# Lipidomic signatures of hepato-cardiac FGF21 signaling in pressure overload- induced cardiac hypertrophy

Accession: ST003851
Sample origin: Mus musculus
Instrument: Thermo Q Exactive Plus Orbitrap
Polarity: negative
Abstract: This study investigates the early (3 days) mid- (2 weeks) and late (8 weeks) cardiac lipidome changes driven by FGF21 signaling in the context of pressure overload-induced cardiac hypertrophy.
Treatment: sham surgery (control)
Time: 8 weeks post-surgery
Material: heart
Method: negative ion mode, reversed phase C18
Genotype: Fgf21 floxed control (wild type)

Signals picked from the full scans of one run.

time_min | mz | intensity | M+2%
9.95 | 483.009 | 6.4e4 | -
9.95 | 896.631 | 6.0e4 | -
9.98 | 240.911 | 8.5e4 | -
9.98 | 341.885 | 7.6e4 | -
9.98 | 762.546 | 7.0e4 | -
9.98 | 289.012 | 6.1e4 | -
9.99 | 227.907 | 1.6e5 | -
9.99 | 197.856 | 7.9e4 | -
10.00 | 338.858 | 2.2e5 | -
10.02 | 248.826 | 3.9e5 | -
10.02 | 242.823 | 3.7e5 | -
10.02 | 752.562 | 3.1e5 | -
10.02 | 258.901 | 3.0e5 | -
10.02 | 243.906 | 1.9e5 | -
10.02 | 183.916 | 1.9e5 | -
10.03 | 906.625 | 3.5e5 | 14
10.03 | 330.858 | 3.1e5 | -
10.03 | 212.910 | 1.2e5 | -
10.03 | 925.492 | 9.5e4 | -
10.05 | 814.598 | 3.4e5 | -
10.05 | 335.857 | 2.2e5 | -
10.05 | 178.858 | 1.5e5 | -
10.05 | 247.824 | 1.2e5 | -
10.05 | 291.008 | 8.9e4 | -
10.05 | 349.817 | 8.7e4 | -
10.05 | 826.578 | 8.5e4 | -
10.05 | 876.488 | 7.5e4 | -
10.06 | 924.493 | 6.7e4 | -
10.06 | 551.034 | 6.2e4 | -
10.07 | 840.613 | 2.3e5 | 20
10.07 | 467.034 | 6.0e4 | -
10.08 | 243.953 | 9.3e4 | -
10.10 | 333.857 | 3.7e5 | -
10.10 | 622.542 | 1.6e5 | -
10.12 | 159.055 | 8.0e4 | -
10.12 | 241.825 | 7.2e4 | -
10.13 | 178.858 | 1.7e5 | -
10.13 | 201.879 | 1.1e5 | -
10.13 | 230.987 | 5.9e4 | -
10.15 | 941.485 | 2.4e5 | 18
10.15 | 940.487 | 1.1e5 | -
10.15 | 860.544 | 8.5e4 | -
10.15 | 479.034 | 7.3e4 | -
10.16 | 702.536 | 2.3e5 | -
10.16 | 892.482 | 1.6e5 | -
10.17 | 206.878 | 7.5e4 | -
10.19 | 207.878 | 1.8e5 | -
10.20 | 259.901 | 8.3e4 | -
10.21 | 334.856 | 3.8e5 | -
10.21 | 332.856 | 2.0e5 | -
10.21 | 301.866 | 8.0e4 | -
10.21 | 747.554 | 7.7e4 | -
10.21 | 203.877 | 7.0e4 | -
10.21 | 307.002 | 6.8e4 | -
10.21 | 849.458 | 6.3e4 | -
10.22 | 245.824 | 3.7e5 | -
10.22 | 205.877 | 1.3e5 | -
10.22 | 209.880 | 8.7e4 | -
10.22 | 176.858 | 8.1e4 | -
10.22 | 302.865 | 7.7e4 | -
10.24 | 866.629 | 1.5e5 | -
10.24 | 730.540 | 1.2e5 | -
10.24 | 204.878 | 1.2e5 | -
10.25 | 746.551 | 1.5e5 | -
10.25 | 359.846 | 9.4e4 | -
10.25 | 298.867 | 7.8e4 | -
10.26 | 818.572 | 2.7e5 | -
10.26 | 304.866 | 1.1e5 | -
10.26 | 736.572 | 8.5e4 | -
10.26 | 501.037 | 6.1e4 | -
10.28 | 180.889 | 7.0e4 | -
10.29 | 369.000 | 6.9e4 | -
10.31 | 818.533 | 1.0e5 | -
10.32 | 176.858 | 7.2e4 | -
10.34 | 899.475 | 3.4e5 | 20
10.35 | 850.471 | 2.7e5 | 19
10.35 | 898.476 | 1.3e5 | -
10.36 | 212.997 | 7.4e4 | -
10.36 | 385.012 | 7.2e4 | -
10.36 | 230.988 | 7.2e4 | -
10.36 | 709.648 | 6.2e4 | -
10.39 | 932.640 | 9.3e4 | -
10.39 | 187.097 | 6.2e4 | -
10.40 | 725.643 | 1.8e5 | -
10.40 | 866.466 | 6.9e4 | -
10.40 | 747.612 | 6.0e4 | -
10.41 | 928.426 | 7.0e4 | -
10.41 | 625.050 | 6.0e4 | -
10.43 | 861.594 | 1.5e5 | -
10.43 | 176.071 | 6.9e4 | -
10.43 | 926.493 | 1.5e5 | -
10.43 | 726.647 | 9.5e4 | -
10.43 | 878.491 | 6.8e4 | -
10.44 | 744.614 | 1.1e5 | -
10.44 | 161.888 | 1.1e5 | -
10.44 | 775.514 | 8.3e4 | -
10.44 | 297.244 | 6.6e4 | -
10.44 | 166.890 | 6.2e4 | -
10.44 | 164.996 | 6.0e4 | -
10.46 | 924.492 | 9.6e4 | -
